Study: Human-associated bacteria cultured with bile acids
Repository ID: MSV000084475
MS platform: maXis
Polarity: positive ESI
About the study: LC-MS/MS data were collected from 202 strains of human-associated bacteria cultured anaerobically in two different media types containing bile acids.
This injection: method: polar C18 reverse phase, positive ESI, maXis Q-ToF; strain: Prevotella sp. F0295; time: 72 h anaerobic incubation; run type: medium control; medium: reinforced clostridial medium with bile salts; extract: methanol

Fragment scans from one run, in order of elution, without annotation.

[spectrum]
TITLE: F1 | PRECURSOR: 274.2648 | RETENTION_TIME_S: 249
| peak_mz | I(rel) |
| ----- | ----- |
| 274.264 | 100 |
| 88.056 | 20 |
| 256.253 | 16 |
| 106.068 | 15 |
| 102.073 | 7 |
| 257.258 | 3 |
| 230.236 | 2 |
| 85.082 | 2 |
| 212.226 | 2 |
| 107.071 | 1 |

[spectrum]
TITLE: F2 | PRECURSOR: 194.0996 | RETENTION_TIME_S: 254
| peak_mz | I(rel) |
| ----- | ----- |
| 135.028 | 100 |
| 107.032 | 83 |
| 136.030 | 24 |
| 98.041 | 20 |
| 119.034 | 12 |
| 135.073 | 7 |
| 164.912 | 7 |
| 79.030 | 6 |
| 95.067 | 6 |
| 128.032 | 5 |

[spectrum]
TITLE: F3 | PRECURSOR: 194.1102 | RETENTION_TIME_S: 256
| peak_mz | I(rel) |
| ----- | ----- |
| 135.028 | 100 |
| 107.031 | 90 |
| 136.033 | 18 |
| 181.059 | 10 |
| 91.032 | 9 |
| 137.079 | 8 |
| 90.879 | 8 |
| 102.932 | 8 |
| 108.032 | 7 |
| 118.897 | 7 |

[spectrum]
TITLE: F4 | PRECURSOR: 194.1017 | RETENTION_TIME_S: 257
| peak_mz | I(rel) |
| ----- | ----- |
| 135.028 | 100 |
| 107.031 | 47 |
| 80.976 | 9 |
| 98.042 | 7 |
| 99.926 | 7 |
| 144.982 | 7 |
| 178.119 | 6 |
| 135.060 | 5 |
| 136.030 | 5 |
| 134.919 | 4 |

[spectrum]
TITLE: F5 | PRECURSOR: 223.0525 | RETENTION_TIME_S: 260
| peak_mz | I(rel) |
| ----- | ----- |
| 207.019 | 100 |
| 209.000 | 52 |
| 190.990 | 41 |
| 210.001 | 34 |
| 176.967 | 21 |
| 192.967 | 19 |
| 191.991 | 18 |
| 193.972 | 17 |
| 180.941 | 15 |
| 120.067 | 13 |

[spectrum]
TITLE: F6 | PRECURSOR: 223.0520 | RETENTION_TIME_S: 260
| peak_mz | I(rel) |
| ----- | ----- |
| 208.999 | 100 |
| 190.988 | 60 |
| 207.020 | 49 |
| 191.986 | 18 |
| 169.021 | 17 |
| 177.987 | 13 |
| 96.062 | 10 |
| 214.067 | 10 |
| 156.969 | 10 |
| 208.026 | 9 |

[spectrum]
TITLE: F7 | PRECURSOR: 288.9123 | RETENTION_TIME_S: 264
| peak_mz | I(rel) |
| ----- | ----- |
| 90.957 | 100 |
| 84.941 | 82 |
| 110.054 | 50 |
| 116.055 | 44 |
| 88.056 | 30 |
| 188.912 | 30 |
| 160.910 | 28 |
| 178.123 | 24 |
| 196.999 | 20 |
| 206.915 | 20 |

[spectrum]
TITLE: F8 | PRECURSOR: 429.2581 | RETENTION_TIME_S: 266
| peak_mz | I(rel) |
| ----- | ----- |
| 429.256 | 100 |
| 190.910 | 10 |
| 268.939 | 9 |
| 141.111 | 8 |
| 328.841 | 8 |
| 180.916 | 7 |
| 268.879 | 7 |
| 284.932 | 7 |
| 363.933 | 7 |
| 142.071 | 7 |

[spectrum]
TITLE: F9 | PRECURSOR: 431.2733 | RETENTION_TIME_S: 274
| peak_mz | I(rel) |
| ----- | ----- |
| 431.272 | 100 |
| 216.996 | 8 |
| 429.253 | 8 |
| 301.079 | 7 |
| 231.171 | 6 |
| 222.941 | 5 |
| 256.018 | 5 |
| 299.902 | 5 |
| 255.122 | 5 |
| 354.913 | 4 |

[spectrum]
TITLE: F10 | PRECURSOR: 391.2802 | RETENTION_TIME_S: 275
| peak_mz | I(rel) |
| ----- | ----- |
| 355.256 | 100 |
| 213.152 | 43 |
| 145.084 | 28 |
| 159.102 | 22 |
| 157.088 | 18 |
| 356.269 | 18 |
| 199.137 | 18 |
| 193.111 | 18 |
| 119.069 | 17 |
| 207.126 | 17 |

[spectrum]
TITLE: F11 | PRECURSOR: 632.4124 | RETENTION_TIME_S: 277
| peak_mz | I(rel) |
| ----- | ----- |
| 355.257 | 100 |
| 356.261 | 32 |
| 465.249 | 28 |
| 373.267 | 23 |
| 431.273 | 21 |
| 447.238 | 16 |
| 483.262 | 7 |
| 448.241 | 5 |
| 466.254 | 5 |
| 357.263 | 5 |

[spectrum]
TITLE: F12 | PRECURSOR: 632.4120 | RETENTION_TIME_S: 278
| peak_mz | I(rel) |
| ----- | ----- |
| 355.257 | 100 |
| 465.250 | 24 |
| 356.260 | 24 |
| 373.267 | 20 |
| 431.272 | 20 |
| 447.240 | 16 |
| 466.252 | 9 |
| 374.273 | 8 |
| 483.261 | 6 |
| 448.245 | 5 |

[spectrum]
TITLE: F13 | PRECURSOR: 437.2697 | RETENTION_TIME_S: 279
| peak_mz | I(rel) |
| ----- | ----- |
| 355.254 | 100 |
| 434.274 | 28 |
| 356.260 | 27 |
| 410.176 | 27 |
| 409.176 | 25 |
| 427.195 | 24 |
| 428.193 | 18 |
| 357.261 | 12 |
| 407.154 | 11 |
| 147.105 | 11 |

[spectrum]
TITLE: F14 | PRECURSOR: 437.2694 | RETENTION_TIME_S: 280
| peak_mz | I(rel) |
| ----- | ----- |
| 355.258 | 100 |
| 409.175 | 35 |
| 434.284 | 28 |
| 410.184 | 18 |
| 356.264 | 17 |
| 427.186 | 15 |
| 227.130 | 11 |
| 408.183 | 9 |
| 147.104 | 9 |
| 175.099 | 8 |

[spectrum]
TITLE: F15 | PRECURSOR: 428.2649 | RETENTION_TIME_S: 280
| peak_mz | I(rel) |
| ----- | ----- |
| 355.257 | 100 |
| 356.262 | 26 |
| 411.219 | 5 |
| 373.266 | 5 |
| 245.141 | 4 |
| 357.263 | 4 |
| 159.103 | 4 |
| 247.158 | 4 |

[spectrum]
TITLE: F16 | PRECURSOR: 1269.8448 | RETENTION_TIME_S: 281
| peak_mz | I(rel) |
| ----- | ----- |
| 861.552 | 100 |
| 862.554 | 43 |
| 453.257 | 18 |
| 863.559 | 13 |
| 454.259 | 6 |
| 857.542 | 3 |
| 856.535 | 3 |

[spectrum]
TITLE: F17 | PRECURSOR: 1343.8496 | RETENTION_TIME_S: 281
| peak_mz | I(rel) |
| ----- | ----- |
| 839.568 | 100 |
| 840.572 | 52 |
| 431.273 | 37 |
| 841.573 | 15 |
| 432.277 | 9 |

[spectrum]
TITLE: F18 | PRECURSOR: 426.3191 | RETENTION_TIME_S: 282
| peak_mz | I(rel) |
| ----- | ----- |
| 355.258 | 100 |
| 356.260 | 25 |
| 411.214 | 15 |
| 147.102 | 8 |
| 213.152 | 7 |
| 227.167 | 6 |
| 393.209 | 6 |
| 245.145 | 6 |
| 337.247 | 5 |
| 199.137 | 5 |

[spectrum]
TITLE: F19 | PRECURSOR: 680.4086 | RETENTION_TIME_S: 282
| peak_mz | I(rel) |
| ----- | ----- |
| 355.256 | 100 |
| 373.270 | 49 |
| 356.256 | 23 |
| 465.245 | 9 |
| 410.249 | 9 |
| 374.271 | 8 |
| 447.239 | 8 |
| 466.250 | 7 |
| 357.262 | 7 |
| 431.269 | 7 |

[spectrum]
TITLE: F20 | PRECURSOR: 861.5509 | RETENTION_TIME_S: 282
| peak_mz | I(rel) |
| ----- | ----- |
| 453.255 | 100 |
| 431.272 | 22 |
| 454.266 | 21 |
| 355.257 | 12 |
| 861.558 | 11 |
| 471.268 | 11 |
| 432.275 | 5 |
| 465.248 | 5 |
| 455.272 | 5 |
| 414.297 | 5 |

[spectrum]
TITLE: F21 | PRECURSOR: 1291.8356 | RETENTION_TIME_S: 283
| peak_mz | I(rel) |
| ----- | ----- |
| 883.533 | 100 |
| 884.535 | 59 |
| 885.538 | 18 |
| 1291.822 | 18 |
| 861.552 | 7 |
| 883.459 | 5 |
| 881.521 | 5 |
| 878.535 | 4 |
| 882.018 | 4 |
| 886.566 | 4 |

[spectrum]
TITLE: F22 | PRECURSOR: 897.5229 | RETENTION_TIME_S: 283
| peak_mz | I(rel) |
| ----- | ----- |
| 489.233 | 100 |
| 491.232 | 34 |
| 490.234 | 22 |
| 453.247 | 21 |
| 431.271 | 13 |
| 492.236 | 11 |
| 355.259 | 8 |
| 80.928 | 5 |
| 159.065 | 5 |
| 874.527 | 4 |

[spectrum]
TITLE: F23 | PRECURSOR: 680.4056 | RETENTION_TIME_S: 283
| peak_mz | I(rel) |
| ----- | ----- |
| 355.260 | 100 |
| 373.267 | 38 |
| 356.260 | 23 |
| 465.249 | 22 |
| 447.236 | 12 |
| 355.209 | 9 |
| 466.259 | 9 |
| 623.909 | 7 |
| 437.774 | 7 |
| 428.260 | 6 |

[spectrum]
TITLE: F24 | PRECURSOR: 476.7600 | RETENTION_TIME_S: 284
| peak_mz | I(rel) |
| ----- | ----- |
| 355.258 | 100 |
| 447.237 | 55 |
| 465.253 | 49 |
| 433.279 | 37 |
| 466.253 | 36 |
| 356.258 | 36 |
| 429.221 | 14 |
| 199.136 | 14 |
| 431.270 | 13 |
| 456.753 | 10 |

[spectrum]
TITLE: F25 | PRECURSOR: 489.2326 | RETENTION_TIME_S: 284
| peak_mz | I(rel) |
| ----- | ----- |
| 431.273 | 100 |
| 447.239 | 99 |
| 453.255 | 87 |
| 465.247 | 81 |
| 429.229 | 56 |
| 80.929 | 44 |
| 411.209 | 30 |
| 456.740 | 29 |
| 433.234 | 28 |
| 393.208 | 24 |

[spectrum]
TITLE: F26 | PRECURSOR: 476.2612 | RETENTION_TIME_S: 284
| peak_mz | I(rel) |
| ----- | ----- |
| 355.259 | 100 |
| 356.262 | 54 |
| 465.249 | 46 |
| 447.238 | 42 |
| 432.275 | 31 |
| 466.255 | 17 |
| 448.241 | 17 |
| 357.263 | 14 |
| 433.278 | 14 |
| 431.269 | 9 |

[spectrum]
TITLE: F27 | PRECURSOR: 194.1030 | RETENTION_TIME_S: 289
| peak_mz | I(rel) |
| ----- | ----- |
| 135.029 | 100 |
| 107.031 | 66 |
| 108.036 | 18 |
| 136.032 | 11 |
| 104.040 | 8 |
| 130.870 | 7 |
| 152.928 | 7 |
| 98.041 | 6 |
| 181.058 | 6 |
| 159.020 | 5 |

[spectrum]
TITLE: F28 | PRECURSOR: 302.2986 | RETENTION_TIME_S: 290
| peak_mz | I(rel) |
| ----- | ----- |
| 302.299 | 100 |
| 88.056 | 21 |
| 106.070 | 18 |
| 284.289 | 15 |
| 285.291 | 9 |
| 84.941 | 9 |
| 107.073 | 5 |
| 236.945 | 4 |
| 111.094 | 4 |
| 104.057 | 4 |

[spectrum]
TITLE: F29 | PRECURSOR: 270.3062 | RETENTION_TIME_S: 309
| peak_mz | I(rel) |
| ----- | ----- |
| 270.307 | 100 |
| 186.208 | 22 |
| 84.939 | 6 |
| 187.059 | 4 |
| 80.927 | 3 |
| 124.935 | 3 |
| 183.000 | 3 |
| 184.192 | 3 |
| 165.022 | 3 |
| 100.918 | 3 |

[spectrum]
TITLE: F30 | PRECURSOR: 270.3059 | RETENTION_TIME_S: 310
| peak_mz | I(rel) |
| ----- | ----- |
| 270.306 | 100 |
| 186.209 | 27 |
| 102.109 | 7 |
| 187.214 | 3 |
| 184.194 | 2 |
| 254.241 | 2 |
| 188.907 | 1 |
| 93.050 | 1 |
| 147.103 | 1 |
| 185.196 | 1 |

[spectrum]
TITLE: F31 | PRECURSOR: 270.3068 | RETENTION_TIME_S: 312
| peak_mz | I(rel) |
| ----- | ----- |
| 270.306 | 100 |
| 186.209 | 32 |
| 184.192 | 2 |
| 85.080 | 2 |
| 187.206 | 1 |
| 100.089 | 1 |
| 136.902 | 1 |
| 247.140 | 1 |
| 83.065 | 1 |
| 134.989 | 1 |

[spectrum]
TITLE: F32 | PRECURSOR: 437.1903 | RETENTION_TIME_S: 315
| peak_mz | I(rel) |
| ----- | ----- |
| 437.190 | 100 |
| 303.111 | 11 |
| 344.851 | 7 |
| 220.964 | 6 |
| 193.142 | 5 |
| 204.921 | 5 |
| 259.904 | 5 |
| 183.995 | 4 |
| 214.903 | 4 |
| 267.990 | 4 |

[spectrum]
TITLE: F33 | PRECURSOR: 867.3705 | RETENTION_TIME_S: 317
| peak_mz | I(rel) |
| ----- | ----- |
| 453.162 | 100 |
| 454.167 | 21 |
| 158.950 | 11 |
| 455.173 | 7 |
| 213.052 | 5 |
| 420.811 | 5 |
| 217.126 | 5 |
| 411.705 | 5 |
| 424.294 | 5 |
| 714.904 | 5 |

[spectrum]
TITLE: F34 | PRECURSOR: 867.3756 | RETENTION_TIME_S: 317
| peak_mz | I(rel) |
| ----- | ----- |
| 453.163 | 100 |
| 454.162 | 28 |
| 437.192 | 10 |
| 136.064 | 6 |
| 226.937 | 6 |
| 497.287 | 5 |
| 455.170 | 5 |
| 199.064 | 5 |
| 662.325 | 4 |
| 855.424 | 4 |

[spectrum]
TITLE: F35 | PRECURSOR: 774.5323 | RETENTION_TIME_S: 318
| peak_mz | I(rel) |
| ----- | ----- |
| 437.187 | 100 |
| 438.189 | 22 |
| 226.936 | 10 |
| 457.723 | 7 |
| 158.949 | 6 |
| 439.200 | 5 |
| 296.867 | 5 |
| 344.983 | 5 |
| 210.152 | 5 |
| 362.861 | 5 |

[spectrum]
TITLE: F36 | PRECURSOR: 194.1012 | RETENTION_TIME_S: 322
| peak_mz | I(rel) |
| ----- | ----- |
| 135.027 | 100 |
| 107.031 | 55 |
| 79.033 | 12 |
| 136.031 | 10 |
| 98.969 | 9 |
| 95.032 | 9 |
| 150.920 | 8 |
| 170.992 | 8 |
| 105.053 | 8 |
| 141.125 | 8 |

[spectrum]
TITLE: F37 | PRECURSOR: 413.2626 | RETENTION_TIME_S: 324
| peak_mz | I(rel) |
| ----- | ----- |
| 119.068 | 100 |
| 413.258 | 18 |
| 135.066 | 18 |
| 91.036 | 12 |
| 120.071 | 11 |
| 104.047 | 9 |
| 112.066 | 7 |
| 324.858 | 6 |
| 107.066 | 6 |
| 235.105 | 6 |

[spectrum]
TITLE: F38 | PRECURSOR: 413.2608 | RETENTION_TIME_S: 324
| peak_mz | I(rel) |
| ----- | ----- |
| 119.068 | 100 |
| 413.262 | 52 |
| 166.921 | 13 |
| 83.030 | 11 |
| 271.080 | 11 |
| 210.914 | 10 |
| 292.016 | 10 |
| 90.952 | 9 |
| 91.034 | 9 |
| 135.064 | 9 |

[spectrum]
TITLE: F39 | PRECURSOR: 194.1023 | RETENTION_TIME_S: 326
| peak_mz | I(rel) |
| ----- | ----- |
| 135.027 | 100 |
| 107.031 | 91 |
| 139.057 | 11 |
| 141.903 | 10 |
| 79.032 | 10 |
| 95.030 | 10 |
| 115.989 | 8 |
| 165.011 | 8 |
| 136.029 | 7 |
| 132.951 | 6 |

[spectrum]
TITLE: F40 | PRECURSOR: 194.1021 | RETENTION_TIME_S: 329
| peak_mz | I(rel) |
| ----- | ----- |
| 135.028 | 100 |
| 107.030 | 83 |
| 136.031 | 15 |
| 136.907 | 8 |
| 162.057 | 7 |
| 155.959 | 6 |
| 108.033 | 6 |
| 79.032 | 6 |
| 91.035 | 6 |
| 80.030 | 5 |

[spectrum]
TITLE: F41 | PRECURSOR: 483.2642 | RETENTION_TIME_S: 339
| peak_mz | I(rel) |
| ----- | ----- |
| 437.258 | 100 |
| 438.262 | 56 |
| 439.266 | 12 |
| 419.251 | 7 |
| 455.270 | 6 |
| 353.693 | 4 |
| 384.935 | 4 |
| 316.029 | 4 |
| 346.892 | 3 |
| 440.212 | 3 |

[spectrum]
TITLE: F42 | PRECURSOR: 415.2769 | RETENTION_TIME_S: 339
| peak_mz | I(rel) |
| ----- | ----- |
| 415.277 | 100 |
| 357.272 | 16 |
| 358.281 | 7 |
| 119.069 | 6 |
| 161.118 | 5 |
| 93.051 | 4 |
| 215.169 | 3 |
| 175.134 | 3 |
| 123.099 | 3 |
| 109.083 | 3 |

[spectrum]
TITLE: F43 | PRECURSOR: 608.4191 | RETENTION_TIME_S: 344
| peak_mz | I(rel) |
| ----- | ----- |
| 357.272 | 100 |
| 358.273 | 33 |
| 449.254 | 30 |
| 431.242 | 19 |
| 467.266 | 19 |
| 450.258 | 10 |
| 432.243 | 5 |
| 468.262 | 5 |
| 215.169 | 4 |
| 275.193 | 4 |

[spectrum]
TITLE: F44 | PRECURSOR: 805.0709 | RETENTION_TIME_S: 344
| peak_mz | I(rel) |
| ----- | ----- |
| 415.277 | 100 |
| 416.280 | 22 |
| 433.288 | 16 |
| 434.292 | 4 |
| 357.272 | 3 |

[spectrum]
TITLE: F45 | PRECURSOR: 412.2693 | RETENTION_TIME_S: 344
| peak_mz | I(rel) |
| ----- | ----- |
| 357.271 | 100 |
| 147.103 | 17 |
| 358.276 | 11 |
| 215.167 | 9 |
| 181.110 | 9 |
| 175.133 | 9 |
| 109.083 | 7 |
| 275.192 | 7 |
| 359.278 | 7 |
| 207.128 | 6 |

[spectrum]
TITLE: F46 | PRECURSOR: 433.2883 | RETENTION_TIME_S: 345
| peak_mz | I(rel) |
| ----- | ----- |
| 431.243 | 100 |
| 357.271 | 84 |
| 413.230 | 48 |
| 358.274 | 29 |
| 395.218 | 26 |
| 414.232 | 16 |
| 135.102 | 11 |
| 109.084 | 9 |
| 396.223 | 9 |
| 215.167 | 9 |

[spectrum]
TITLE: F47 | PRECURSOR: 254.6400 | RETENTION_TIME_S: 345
| peak_mz | I(rel) |
| ----- | ----- |
| 225.120 | 100 |
| 177.072 | 46 |
| 184.081 | 43 |
| 234.132 | 38 |
| 164.065 | 37 |
| 216.112 | 36 |
| 95.067 | 32 |
| 135.103 | 31 |
| 171.074 | 30 |
| 81.049 | 27 |

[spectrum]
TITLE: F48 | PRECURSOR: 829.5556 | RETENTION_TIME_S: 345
| peak_mz | I(rel) |
| ----- | ----- |
| 437.261 | 100 |
| 437.191 | 37 |
| 438.264 | 30 |
| 829.562 | 30 |
| 415.275 | 13 |
| 438.191 | 12 |
| 825.561 | 4 |
| 759.517 | 4 |
| 416.288 | 3 |
| 439.188 | 3 |

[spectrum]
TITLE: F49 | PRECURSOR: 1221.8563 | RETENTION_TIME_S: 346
| peak_mz | I(rel) |
| ----- | ----- |
| 829.559 | 100 |
| 437.260 | 66 |
| 830.565 | 50 |
| 831.563 | 18 |
| 825.548 | 17 |
| 824.543 | 12 |
| 438.263 | 10 |
| 823.539 | 6 |
| 826.559 | 5 |
| 439.265 | 4 |

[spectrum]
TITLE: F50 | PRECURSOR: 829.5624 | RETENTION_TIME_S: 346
| peak_mz | I(rel) |
| ----- | ----- |
| 437.260 | 100 |
| 437.189 | 63 |
| 829.565 | 30 |
| 438.261 | 24 |
| 438.186 | 12 |
| 415.279 | 12 |
| 757.515 | 6 |
| 416.279 | 6 |
| 634.413 | 4 |
| 357.267 | 4 |

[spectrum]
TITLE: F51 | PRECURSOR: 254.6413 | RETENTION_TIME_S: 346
| peak_mz | I(rel) |
| ----- | ----- |
| 225.120 | 100 |
| 170.062 | 79 |
| 109.083 | 40 |
| 93.050 | 36 |
| 234.126 | 31 |
| 184.079 | 30 |
| 147.100 | 30 |
| 95.066 | 28 |
| 207.108 | 28 |
| 81.050 | 27 |

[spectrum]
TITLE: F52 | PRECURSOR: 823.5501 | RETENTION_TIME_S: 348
| peak_mz | I(rel) |
| ----- | ----- |
| 823.542 | 100 |
| 627.397 | 29 |
| 437.258 | 28 |
| 415.277 | 25 |
| 449.254 | 19 |
| 431.250 | 16 |
| 431.280 | 14 |
| 627.896 | 14 |
| 438.259 | 13 |
| 467.257 | 12 |

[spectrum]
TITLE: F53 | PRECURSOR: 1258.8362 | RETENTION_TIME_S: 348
| peak_mz | I(rel) |
| ----- | ----- |
| 473.237 | 100 |
| 475.234 | 34 |
| 474.241 | 23 |
| 476.237 | 7 |
| 867.533 | 6 |
| 865.529 | 6 |
| 866.536 | 3 |

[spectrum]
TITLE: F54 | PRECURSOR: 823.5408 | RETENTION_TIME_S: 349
| peak_mz | I(rel) |
| ----- | ----- |
| 823.545 | 100 |
| 437.259 | 61 |
| 449.256 | 45 |
| 467.264 | 33 |
| 431.246 | 27 |
| 627.396 | 23 |
| 415.270 | 17 |
| 432.242 | 17 |
| 627.903 | 16 |
| 437.191 | 14 |

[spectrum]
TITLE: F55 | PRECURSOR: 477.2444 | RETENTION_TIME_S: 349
| peak_mz | I(rel) |
| ----- | ----- |
| 415.277 | 100 |
| 431.241 | 94 |
| 449.255 | 53 |
| 416.281 | 44 |
| 413.230 | 32 |
| 140.053 | 24 |
| 432.225 | 21 |
| 450.254 | 21 |
| 414.236 | 18 |
| 467.263 | 16 |

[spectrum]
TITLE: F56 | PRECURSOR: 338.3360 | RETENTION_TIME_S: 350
| peak_mz | I(rel) |
| ----- | ----- |
| 321.250 | 100 |
| 95.067 | 77 |
| 97.081 | 73 |
| 107.067 | 61 |
| 81.050 | 55 |
| 135.098 | 50 |
| 97.046 | 46 |
| 83.066 | 44 |
| 93.052 | 40 |
| 111.097 | 38 |

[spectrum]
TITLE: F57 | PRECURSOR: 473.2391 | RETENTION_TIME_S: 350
| peak_mz | I(rel) |
| ----- | ----- |
| 431.242 | 100 |
| 415.275 | 75 |
| 449.249 | 41 |
| 416.279 | 31 |
| 467.263 | 23 |
| 450.258 | 19 |
| 437.258 | 17 |
| 438.264 | 15 |
| 432.253 | 15 |
| 413.235 | 14 |

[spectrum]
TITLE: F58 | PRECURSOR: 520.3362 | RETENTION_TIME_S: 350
| peak_mz | I(rel) |
| ----- | ----- |
| 449.252 | 100 |
| 431.244 | 79 |
| 184.058 | 63 |
| 467.265 | 55 |
| 450.259 | 32 |
| 468.277 | 26 |
| 104.088 | 22 |
| 413.228 | 17 |
| 477.240 | 15 |
| 415.279 | 14 |

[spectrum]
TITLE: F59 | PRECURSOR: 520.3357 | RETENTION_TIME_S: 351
| peak_mz | I(rel) |
| ----- | ----- |
| 449.251 | 100 |
| 431.243 | 54 |
| 184.059 | 50 |
| 467.270 | 33 |
| 185.066 | 17 |
| 432.233 | 16 |
| 413.234 | 14 |
| 104.088 | 14 |
| 450.253 | 13 |
| 419.253 | 12 |

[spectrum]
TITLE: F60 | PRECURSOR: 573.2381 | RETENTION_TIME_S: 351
| peak_mz | I(rel) |
| ----- | ----- |
| 437.263 | 100 |
| 438.266 | 47 |
| 505.253 | 23 |
| 439.272 | 15 |
| 200.944 | 13 |
| 372.187 | 13 |
| 511.184 | 12 |
| 425.266 | 10 |
| 178.122 | 9 |
| 218.904 | 9 |

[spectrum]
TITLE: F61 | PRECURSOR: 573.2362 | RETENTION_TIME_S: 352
| peak_mz | I(rel) |
| ----- | ----- |
| 437.262 | 100 |
| 438.268 | 16 |
| 505.253 | 11 |
| 449.263 | 8 |
| 431.248 | 8 |
| 527.232 | 7 |
| 128.935 | 5 |
| 459.049 | 5 |
| 571.311 | 5 |
| 161.118 | 5 |

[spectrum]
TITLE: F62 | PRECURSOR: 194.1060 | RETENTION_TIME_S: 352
| peak_mz | I(rel) |
| ----- | ----- |
| 135.028 | 100 |
| 107.031 | 59 |
| 136.031 | 12 |
| 113.922 | 9 |
| 135.103 | 9 |
| 153.048 | 6 |
| 107.068 | 6 |
| 120.059 | 6 |
| 154.060 | 5 |

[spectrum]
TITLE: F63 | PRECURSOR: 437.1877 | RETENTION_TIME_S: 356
| peak_mz | I(rel) |
| ----- | ----- |
| 437.186 | 100 |
| 357.283 | 13 |
| 417.034 | 12 |
| 233.847 | 10 |
| 378.760 | 10 |
| 322.861 | 10 |
| 342.206 | 10 |
| 206.876 | 9 |
| 165.077 | 9 |
| 207.059 | 9 |

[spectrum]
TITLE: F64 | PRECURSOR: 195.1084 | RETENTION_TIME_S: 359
| peak_mz | I(rel) |
| ----- | ----- |
| 135.027 | 100 |
| 107.031 | 54 |
| 100.923 | 12 |
| 91.035 | 11 |
| 146.958 | 11 |
| 124.096 | 11 |
| 103.940 | 7 |
| 123.034 | 7 |
| 163.071 | 6 |
| 98.041 | 6 |

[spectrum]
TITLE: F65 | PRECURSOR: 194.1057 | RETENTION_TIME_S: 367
| peak_mz | I(rel) |
| ----- | ----- |
| 135.029 | 100 |
| 107.032 | 96 |
| 139.093 | 22 |
| 136.037 | 15 |
| 136.987 | 13 |
| 134.928 | 10 |
| 121.087 | 10 |
| 124.095 | 8 |
| 95.067 | 7 |
| 77.014 | 7 |

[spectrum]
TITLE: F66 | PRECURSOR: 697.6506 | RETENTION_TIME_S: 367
| peak_mz | I(rel) |
| ----- | ----- |
| 360.323 | 100 |
| 361.316 | 15 |
| 82.925 | 11 |
| 404.996 | 10 |
| 383.218 | 10 |
| 695.006 | 10 |
| 444.912 | 9 |
| 468.861 | 8 |
| 569.288 | 8 |
| 450.882 | 8 |

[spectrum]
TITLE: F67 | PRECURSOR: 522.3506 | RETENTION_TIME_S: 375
| peak_mz | I(rel) |
| ----- | ----- |
| 184.060 | 100 |
| 104.089 | 36 |
| 81.052 | 15 |
| 522.344 | 15 |
| 287.078 | 15 |
| 304.906 | 14 |
| 339.283 | 14 |
| 181.016 | 13 |
| 503.757 | 13 |
| 274.890 | 12 |

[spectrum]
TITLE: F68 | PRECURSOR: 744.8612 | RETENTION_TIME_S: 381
| peak_mz | I(rel) |
| ----- | ----- |
| 200.940 | 100 |
| 336.922 | 42 |
| 226.944 | 23 |
| 355.095 | 13 |
| 198.024 | 13 |
| 472.833 | 12 |
| 740.937 | 12 |
| 250.162 | 11 |
| 543.030 | 10 |
| 268.852 | 10 |

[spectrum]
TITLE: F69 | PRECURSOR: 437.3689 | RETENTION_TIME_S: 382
| peak_mz | I(rel) |
| ----- | ----- |
| 95.069 | 100 |
| 135.099 | 99 |
| 139.100 | 70 |
| 163.135 | 66 |
| 175.955 | 66 |
| 184.875 | 66 |
| 79.031 | 61 |
| 257.211 | 58 |
| 386.315 | 56 |
| 179.966 | 52 |

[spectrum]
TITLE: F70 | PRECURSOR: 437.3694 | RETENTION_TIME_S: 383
| peak_mz | I(rel) |
| ----- | ----- |
| 185.122 | 100 |
| 201.153 | 89 |
| 385.340 | 86 |
| 96.069 | 76 |
| 418.302 | 73 |
| 132.971 | 71 |
| 273.009 | 67 |
| 83.065 | 63 |
| 128.934 | 63 |
| 320.855 | 63 |

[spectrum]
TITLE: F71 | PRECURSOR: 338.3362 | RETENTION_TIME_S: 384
| peak_mz | I(rel) |
| ----- | ----- |
| 83.066 | 100 |
| 97.083 | 75 |
| 97.045 | 50 |
| 95.066 | 47 |
| 100.056 | 45 |
| 338.333 | 41 |
| 81.049 | 40 |
| 149.118 | 35 |
| 121.084 | 35 |
| 93.051 | 34 |

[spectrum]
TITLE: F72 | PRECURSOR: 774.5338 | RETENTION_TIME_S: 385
| peak_mz | I(rel) |
| ----- | ----- |
| 437.189 | 100 |
| 226.942 | 43 |
| 438.195 | 31 |
| 90.960 | 24 |
| 158.949 | 19 |
| 439.198 | 19 |
| 200.938 | 16 |
| 232.909 | 13 |
| 708.860 | 13 |
| 378.911 | 12 |

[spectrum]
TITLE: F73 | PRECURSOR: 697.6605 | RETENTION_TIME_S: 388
| peak_mz | I(rel) |
| ----- | ----- |
| 360.317 | 100 |
| 361.322 | 27 |
| 226.942 | 12 |
| 158.948 | 7 |
| 106.949 | 6 |
| 362.845 | 5 |
| 428.974 | 5 |
| 352.898 | 4 |
| 531.159 | 3 |
| 90.958 | 3 |

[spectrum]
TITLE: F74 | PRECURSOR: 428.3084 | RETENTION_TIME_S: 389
| peak_mz | I(rel) |
| ----- | ----- |
| 90.957 | 100 |
| 158.949 | 64 |
| 324.316 | 19 |
| 252.152 | 16 |
| 185.879 | 13 |
| 341.197 | 12 |
| 205.971 | 12 |
| 128.936 | 11 |
| 322.828 | 11 |
| 360.319 | 11 |

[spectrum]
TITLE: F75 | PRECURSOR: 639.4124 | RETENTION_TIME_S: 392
| peak_mz | I(rel) |
| ----- | ----- |
| 639.407 | 100 |
| 301.132 | 15 |
| 158.952 | 11 |
| 366.968 | 9 |
| 437.285 | 9 |
| 200.940 | 8 |
| 274.093 | 8 |
| 466.271 | 8 |
| 133.046 | 7 |
| 367.181 | 7 |

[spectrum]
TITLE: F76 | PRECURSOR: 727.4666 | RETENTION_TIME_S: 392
| peak_mz | I(rel) |
| ----- | ----- |
| 727.461 | 100 |
| 200.940 | 18 |
| 352.895 | 15 |
| 388.842 | 15 |
| 321.851 | 14 |
| 625.379 | 13 |
| 301.212 | 12 |
| 388.283 | 12 |
| 377.252 | 12 |
| 437.194 | 12 |

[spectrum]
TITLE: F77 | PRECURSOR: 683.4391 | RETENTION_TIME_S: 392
| peak_mz | I(rel) |
| ----- | ----- |
| 683.436 | 100 |
| 226.947 | 19 |
| 158.953 | 18 |
| 359.032 | 14 |
| 362.856 | 13 |
| 345.234 | 11 |
| 505.008 | 10 |
| 294.867 | 9 |
| 185.060 | 9 |
| 677.502 | 9 |

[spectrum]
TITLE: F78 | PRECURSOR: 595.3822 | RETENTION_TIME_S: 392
| peak_mz | I(rel) |
| ----- | ----- |
| 595.385 | 100 |
| 184.876 | 43 |
| 252.864 | 28 |
| 320.850 | 18 |
| 200.940 | 17 |
| 311.287 | 17 |
| 312.322 | 15 |
| 320.767 | 12 |
| 213.043 | 11 |
| 501.112 | 9 |

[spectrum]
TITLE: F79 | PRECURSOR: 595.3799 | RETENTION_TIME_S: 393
| peak_mz | I(rel) |
| ----- | ----- |
| 595.382 | 100 |
| 184.878 | 29 |
| 252.867 | 23 |
| 200.940 | 17 |
| 320.857 | 10 |
| 312.324 | 9 |
| 346.790 | 8 |
| 90.956 | 7 |
| 279.151 | 6 |
| 185.983 | 6 |

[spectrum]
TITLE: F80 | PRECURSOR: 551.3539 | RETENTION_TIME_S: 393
| peak_mz | I(rel) |
| ----- | ----- |
| 551.354 | 100 |
| 531.370 | 9 |
| 211.084 | 8 |
| 549.186 | 8 |
| 320.184 | 8 |
| 468.890 | 8 |
| 140.062 | 7 |
| 346.241 | 7 |
| 181.066 | 7 |
| 336.846 | 7 |

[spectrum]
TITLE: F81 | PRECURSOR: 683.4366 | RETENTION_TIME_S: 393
| peak_mz | I(rel) |
| ----- | ----- |
| 683.431 | 100 |
| 533.203 | 11 |
| 451.286 | 10 |
| 241.995 | 9 |
| 372.094 | 9 |
| 210.035 | 9 |
| 158.951 | 9 |
| 99.027 | 8 |
| 420.870 | 8 |
| 342.951 | 8 |

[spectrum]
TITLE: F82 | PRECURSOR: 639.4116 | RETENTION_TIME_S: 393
| peak_mz | I(rel) |
| ----- | ----- |
| 639.409 | 100 |
| 233.052 | 12 |
| 176.046 | 11 |
| 301.130 | 11 |
| 158.948 | 9 |
| 438.265 | 9 |
| 97.028 | 9 |
| 140.090 | 9 |
| 244.119 | 9 |
| 366.963 | 8 |

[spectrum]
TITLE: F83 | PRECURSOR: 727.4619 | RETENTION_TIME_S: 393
| peak_mz | I(rel) |
| ----- | ----- |
| 727.465 | 100 |
| 158.950 | 31 |
| 252.868 | 27 |
| 184.876 | 23 |
| 388.841 | 21 |
| 226.945 | 16 |
| 456.837 | 15 |
| 211.028 | 14 |
| 420.897 | 13 |
| 320.859 | 13 |

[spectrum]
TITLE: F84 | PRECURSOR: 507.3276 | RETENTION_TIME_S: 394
| peak_mz | I(rel) |
| ----- | ----- |
| 507.326 | 100 |
| 184.877 | 15 |
| 437.274 | 10 |
| 381.178 | 9 |
| 182.878 | 9 |
| 395.015 | 9 |
| 300.968 | 8 |
| 124.067 | 7 |
| 240.224 | 7 |
| 327.801 | 7 |

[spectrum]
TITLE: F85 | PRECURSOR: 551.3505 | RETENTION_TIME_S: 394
| peak_mz | I(rel) |
| ----- | ----- |
| 551.353 | 100 |
| 437.264 | 17 |
| 548.394 | 11 |
| 174.034 | 9 |
| 288.091 | 9 |
| 352.943 | 8 |
| 158.955 | 8 |
| 461.349 | 8 |
| 549.016 | 8 |
| 287.142 | 7 |

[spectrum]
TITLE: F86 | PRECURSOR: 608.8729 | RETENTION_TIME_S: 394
| peak_mz | I(rel) |
| ----- | ----- |
| 200.941 | 100 |
| 336.917 | 31 |
| 226.940 | 14 |
| 605.423 | 14 |
| 268.928 | 11 |
| 201.955 | 10 |
| 443.972 | 10 |
| 138.892 | 9 |
| 606.425 | 8 |
| 177.105 | 8 |

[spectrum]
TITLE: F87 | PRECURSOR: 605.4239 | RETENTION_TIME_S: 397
| peak_mz | I(rel) |
| ----- | ----- |
| 200.939 | 100 |
| 605.419 | 19 |
| 226.947 | 10 |
| 336.913 | 8 |
| 175.086 | 7 |
| 196.031 | 6 |
| 319.180 | 6 |
| 603.410 | 6 |
| 203.207 | 6 |
| 158.953 | 5 |

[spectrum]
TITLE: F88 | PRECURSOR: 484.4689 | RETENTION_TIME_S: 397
| peak_mz | I(rel) |
| ----- | ----- |
| 283.255 | 100 |
| 228.222 | 47 |
| 484.473 | 38 |
| 437.259 | 27 |
| 256.250 | 26 |
| 257.259 | 24 |
| 284.260 | 16 |
| 255.224 | 13 |
| 88.058 | 12 |
| 246.243 | 9 |

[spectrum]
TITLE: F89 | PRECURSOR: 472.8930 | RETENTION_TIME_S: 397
| peak_mz | I(rel) |
| ----- | ----- |
| 200.943 | 100 |
| 267.990 | 14 |
| 283.246 | 10 |
| 279.154 | 8 |
| 238.006 | 8 |
| 229.142 | 7 |
| 289.998 | 7 |
| 287.209 | 7 |
| 169.074 | 7 |
| 218.918 | 7 |

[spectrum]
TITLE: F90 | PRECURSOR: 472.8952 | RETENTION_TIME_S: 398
| peak_mz | I(rel) |
| ----- | ----- |
| 200.940 | 100 |
| 184.878 | 11 |
| 136.073 | 9 |
| 222.136 | 7 |
| 431.301 | 7 |
| 226.171 | 7 |
| 470.145 | 7 |
| 158.947 | 6 |
| 128.937 | 6 |
| 201.945 | 6 |

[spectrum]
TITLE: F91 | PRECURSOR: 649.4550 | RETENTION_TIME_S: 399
| peak_mz | I(rel) |
| ----- | ----- |
| 649.451 | 100 |
| 174.938 | 43 |
| 252.869 | 16 |
| 123.064 | 15 |
| 275.198 | 15 |
| 310.934 | 13 |
| 614.873 | 13 |
| 624.888 | 11 |
| 355.218 | 11 |
| 226.953 | 11 |

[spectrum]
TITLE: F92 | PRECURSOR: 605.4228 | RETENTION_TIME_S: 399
| peak_mz | I(rel) |
| ----- | ----- |
| 200.942 | 100 |
| 605.425 | 52 |
| 336.925 | 29 |
| 226.941 | 28 |
| 182.885 | 17 |
| 482.196 | 14 |
| 282.270 | 13 |
| 514.787 | 12 |
| 466.968 | 11 |
| 331.174 | 11 |

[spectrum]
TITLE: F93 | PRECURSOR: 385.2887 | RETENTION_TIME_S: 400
| peak_mz | I(rel) |
| ----- | ----- |
| 385.288 | 100 |
| 184.876 | 13 |
| 315.195 | 6 |
| 333.775 | 5 |
| 196.095 | 5 |
| 144.975 | 3 |
| 318.987 | 3 |
| 381.064 | 3 |

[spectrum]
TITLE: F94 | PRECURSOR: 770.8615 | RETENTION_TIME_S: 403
| peak_mz | I(rel) |
| ----- | ----- |
| 226.942 | 100 |
| 294.858 | 20 |
| 362.917 | 20 |
| 200.940 | 14 |
| 437.188 | 14 |
| 175.944 | 10 |
| 711.061 | 10 |
| 767.489 | 10 |
| 430.831 | 9 |
| 295.858 | 9 |

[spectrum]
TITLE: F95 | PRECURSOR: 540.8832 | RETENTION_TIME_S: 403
| peak_mz | I(rel) |
| ----- | ----- |
| 200.939 | 100 |
| 256.252 | 29 |
| 311.290 | 26 |
| 184.882 | 20 |
| 90.957 | 14 |
| 257.257 | 14 |
| 158.945 | 13 |
| 284.283 | 12 |
| 320.853 | 10 |
| 237.094 | 10 |

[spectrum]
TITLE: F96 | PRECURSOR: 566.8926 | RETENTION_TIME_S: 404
| peak_mz | I(rel) |
| ----- | ----- |
| 226.943 | 100 |
| 158.950 | 72 |
| 226.868 | 28 |
| 90.957 | 19 |
| 565.357 | 11 |
| 294.862 | 10 |
| 310.309 | 10 |
| 153.132 | 9 |
| 438.195 | 8 |
| 281.287 | 8 |

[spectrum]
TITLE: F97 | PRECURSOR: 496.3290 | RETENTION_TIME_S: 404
| peak_mz | I(rel) |
| ----- | ----- |
| 158.950 | 100 |
| 226.942 | 70 |
| 90.957 | 45 |
| 496.322 | 23 |
| 83.042 | 16 |
| 295.099 | 13 |
| 283.254 | 11 |
| 408.258 | 11 |
| 388.778 | 11 |
| 295.217 | 9 |

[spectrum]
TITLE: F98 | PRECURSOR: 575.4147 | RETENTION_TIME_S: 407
| peak_mz | I(rel) |
| ----- | ----- |
| 575.411 | 100 |
| 184.878 | 18 |
| 200.940 | 15 |
| 158.946 | 15 |
| 237.129 | 12 |
| 407.311 | 12 |
| 438.255 | 11 |
| 311.246 | 11 |
| 268.251 | 11 |
| 437.249 | 10 |

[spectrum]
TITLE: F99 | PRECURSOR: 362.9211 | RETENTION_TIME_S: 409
| peak_mz | I(rel) |
| ----- | ----- |
| 90.957 | 100 |
| 158.952 | 45 |
| 226.944 | 15 |
| 184.877 | 9 |
| 181.114 | 5 |
| 200.085 | 5 |
| 267.132 | 5 |
| 83.040 | 5 |
| 91.086 | 5 |
| 125.082 | 4 |

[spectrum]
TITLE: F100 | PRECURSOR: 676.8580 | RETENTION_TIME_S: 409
| peak_mz | I(rel) |
| ----- | ----- |
| 200.940 | 100 |
| 336.918 | 19 |
| 226.943 | 8 |
| 158.948 | 7 |
| 674.420 | 6 |
| 673.443 | 6 |
| 404.911 | 5 |
| 90.958 | 5 |
| 128.943 | 4 |
| 472.900 | 4 |
